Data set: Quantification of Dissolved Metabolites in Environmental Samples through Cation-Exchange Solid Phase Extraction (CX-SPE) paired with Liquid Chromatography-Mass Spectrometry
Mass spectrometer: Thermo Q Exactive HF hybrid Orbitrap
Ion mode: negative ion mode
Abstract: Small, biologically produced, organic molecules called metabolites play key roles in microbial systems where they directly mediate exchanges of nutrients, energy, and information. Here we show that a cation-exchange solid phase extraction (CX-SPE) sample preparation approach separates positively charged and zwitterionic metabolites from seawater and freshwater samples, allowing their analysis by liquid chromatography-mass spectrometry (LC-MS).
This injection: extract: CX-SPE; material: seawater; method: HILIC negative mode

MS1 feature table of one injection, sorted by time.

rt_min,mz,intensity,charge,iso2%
0.08,101.982,1.3e5,-,-
0.12,125.035,2.9e5,-,-
0.12,162.893,2.9e5,-,-
0.12,112.003,2.9e5,-,-
0.12,113.035,2.8e5,-,-
0.12,114.019,2.8e5,-,-
0.12,84.008,2.4e5,-,-
0.12,103.003,2.3e5,-,-
0.12,120.019,2.3e5,-,-
0.12,98.955,2.3e5,-,-
0.12,102.019,2.1e5,-,-
0.12,123.019,2.1e5,-,-
0.12,138.030,2.1e5,-,-
0.12,140.010,2.0e5,-,-
0.12,135.030,2.0e5,-,-
0.12,110.024,1.9e5,-,-
0.12,95.975,1.8e5,-,-
0.12,82.953,1.7e5,-,-
0.12,101.035,1.7e5,-,-
0.12,115.014,1.6e5,-,-
0.12,115.920,1.4e5,-,-
0.12,103.014,1.2e5,-,-
0.12,135.043,1.1e5,-,-
0.12,126.019,1.0e5,-,-
0.12,129.030,9.0e4,-,-
0.12,100.925,8.2e4,-,-
0.12,116.034,7.9e4,-,-
0.12,131.009,7.3e4,-,-
0.12,84.950,6.4e4,-,-
0.12,135.970,5.8e4,-,-
0.12,154.062,4.8e4,-,-
0.12,129.018,3.8e4,-,-
0.13,272.884,2.4e5,-,-
0.13,85.040,1.5e5,-,-
0.13,99.055,1.5e5,-,-
0.13,109.941,1.5e5,-,-
0.13,347.004,7.3e4,-,-
0.13,137.891,5.9e4,-,-
0.13,137.024,3.7e4,-,-
0.15,117.018,2.6e5,-,-
0.15,115.003,2.1e5,-,-
0.15,195.906,1.8e5,-,-
0.15,165.019,1.1e5,-,-
0.15,121.044,6.9e4,-,-
0.16,241.217,4.1e4,-,-
0.18,169.834,5.1e4,-,-
0.18,281.249,4.7e4,-,-
0.18,215.010,3.6e4,-,-
0.18,127.076,3.6e4,-,-
0.20,61.027,7.6e4,-,-
0.20,116.959,5.0e4,-,-
0.22,121.040,3.0e5,-,-
0.22,104.024,2.7e5,-,-
0.22,202.073,2.4e5,-,-
0.22,119.061,2.4e5,-,-
0.22,135.056,2.3e5,-,-
0.22,148.062,2.1e5,-,-
0.22,79.029,2.0e5,-,-
0.22,113.035,1.8e5,-,-
0.22,94.029,1.8e5,-,-
0.22,137.035,1.7e5,-,-
0.22,188.057,1.6e5,-,-
0.22,237.090,1.5e5,-,-
0.22,201.089,1.4e5,-,-
0.22,187.073,1.4e5,-,-
0.22,164.046,1.4e5,-,-
0.22,117.045,1.4e5,-,-
0.22,119.035,1.3e5,-,-
0.22,137.046,1.3e5,-,-
0.22,146.054,1.2e5,-,-
0.22,149.083,1.2e5,-,-
0.22,95.060,1.1e5,-,-
0.22,179.057,1.1e5,-,-
0.22,252.101,1.1e5,-,-
0.22,229.084,1.0e5,-,-
0.22,137.071,9.6e4,-,-
0.22,212.134,9.5e4,-,-
0.22,121.059,9.0e4,-,-
0.22,147.056,8.9e4,-,-
0.22,164.057,8.5e4,-,-
0.22,158.035,8.2e4,-,-
0.22,185.046,7.2e4,-,-
0.22,195.067,5.7e4,-,-
0.22,139.062,5.7e4,-,-
0.22,157.011,5.4e4,-,-
0.22,219.088,4.8e4,-,-
0.22,152.082,4.7e4,-,-
0.22,127.039,4.0e4,-,-
0.22,168.030,3.8e4,-,-
0.22,103.039,3.7e4,-,-
0.23,188.094,1.9e5,-,-
0.23,210.079,1.6e5,1,-
0.23,127.050,1.3e5,-,-
0.23,176.082,1.2e5,-,-
0.23,211.074,1.1e5,-,-
0.23,110.071,8.5e4,-,-
0.23,82.960,7.6e4,-,-
0.23,141.066,4.9e4,-,-
0.23,178.054,4.5e4,-,-
0.23,63.961,4.3e4,-,-
0.23,207.088,3.8e4,-,-
0.23,166.014,3.6e4,-,-
0.25,174.078,2.7e5,-,-
0.25,200.094,2.6e5,-,-
0.25,160.062,2.5e5,-,-
0.25,187.062,2.4e5,-,-
0.25,225.089,2.1e5,-,-
0.25,216.089,1.9e5,-,-
0.25,89.013,1.9e5,-,-
0.25,158.047,1.8e5,-,-
0.25,164.082,1.8e5,-,-
0.25,84.019,1.8e5,-,-
0.25,119.024,1.7e5,-,-
0.25,94.040,1.6e5,-,-
0.25,169.052,1.6e5,-,-
0.25,156.056,1.6e5,-,-
0.25,199.074,1.6e5,-,-
0.25,204.089,1.5e5,-,-
0.25,122.071,1.5e5,-,-
0.25,146.046,1.4e5,-,-
0.25,147.031,1.4e5,-,-
0.25,228.089,1.4e5,-,-
0.25,143.035,1.3e5,-,-
0.25,142.040,1.3e5,-,-
0.25,93.045,1.2e5,-,-
0.25,227.105,1.2e5,-,-
0.25,155.036,1.2e5,-,-
0.25,140.046,1.1e5,-,-
0.25,176.057,1.0e5,-,-
0.25,230.105,9.9e4,-,-
0.25,212.019,9.8e4,-,-
0.25,167.053,9.8e4,-,-
0.25,200.057,9.4e4,-,-
0.25,150.030,9.4e4,-,-
0.25,197.083,8.4e4,-,-
0.25,178.062,8.2e4,-,-
0.25,64.006,8.1e4,-,-
0.25,182.047,7.6e4,-,-
0.25,257.116,7.4e4,-,-
0.25,115.039,7.4e4,-,-
0.25,193.073,7.3e4,-,-
0.25,205.073,7.2e4,-,-
0.25,241.085,6.7e4,-,-
0.25,115.050,6.7e4,-,-
0.25,125.071,6.6e4,-,-
0.25,215.105,6.4e4,-,-
0.25,214.109,6.2e4,-,-
0.25,151.051,6.2e4,-,-
0.25,199.098,5.9e4,-,-
0.25,180.077,5.9e4,-,-
0.25,96.044,5.8e4,-,-
0.25,170.046,5.6e4,-,-
0.25,239.113,5.3e4,-,-
0.25,215.094,5.3e4,-,-
0.25,226.074,5.2e4,-,-
0.25,176.046,5.0e4,-,-
0.25,220.084,4.7e4,-,-
0.25,260.130,4.3e4,-,-
0.25,228.932,4.2e4,-,-
0.25,168.077,4.1e4,-,-
0.25,253.085,3.6e4,-,-
0.26,161.046,2.5e5,-,-
0.26,190.073,2.3e5,-,-
0.26,184.062,2.3e5,-,-
0.26,160.051,2.2e5,-,-
0.26,173.046,2.0e5,-,-
0.26,185.083,1.9e5,-,-
0.26,183.067,1.7e5,-,-
0.26,165.078,1.7e5,-,-
0.26,146.035,1.6e5,-,-
0.26,201.078,1.6e5,-,-
0.26,191.094,1.5e5,-,-
0.26,158.072,1.4e5,-,-
0.26,109.051,1.4e5,-,-
0.26,196.064,1.3e5,-,-
0.26,174.067,1.2e5,-,-
0.26,203.093,1.2e5,-,-
0.26,84.044,1.1e5,-,-
0.26,139.051,8.7e4,-,-
0.26,191.057,7.5e4,-,-
0.26,255.100,7.4e4,-,-
0.26,176.094,6.3e4,-,-
0.26,242.105,6.3e4,-,-
0.26,250.145,5.9e4,-,-
0.26,328.156,4.9e4,-,-
0.26,153.066,4.5e4,-,-
0.28,189.089,7.3e4,-,-
0.28,240.089,5.1e4,-,-
0.28,152.035,4.6e4,-,-
0.30,73.028,2.8e5,-,-
0.30,61.116,1.4e5,-,-
0.30,61.036,7.5e4,-,-
0.30,166.957,7.4e4,-,-
0.31,72.008,2.3e5,-,-
0.31,167.053,1.2e5,-,-
0.33,100.039,2.2e5,-,-
0.33,188.939,8.4e4,-,-
0.34,128.034,9.8e4,-,-
0.34,162.959,7.7e4,-,-
0.41,272.019,1.9e5,-,-
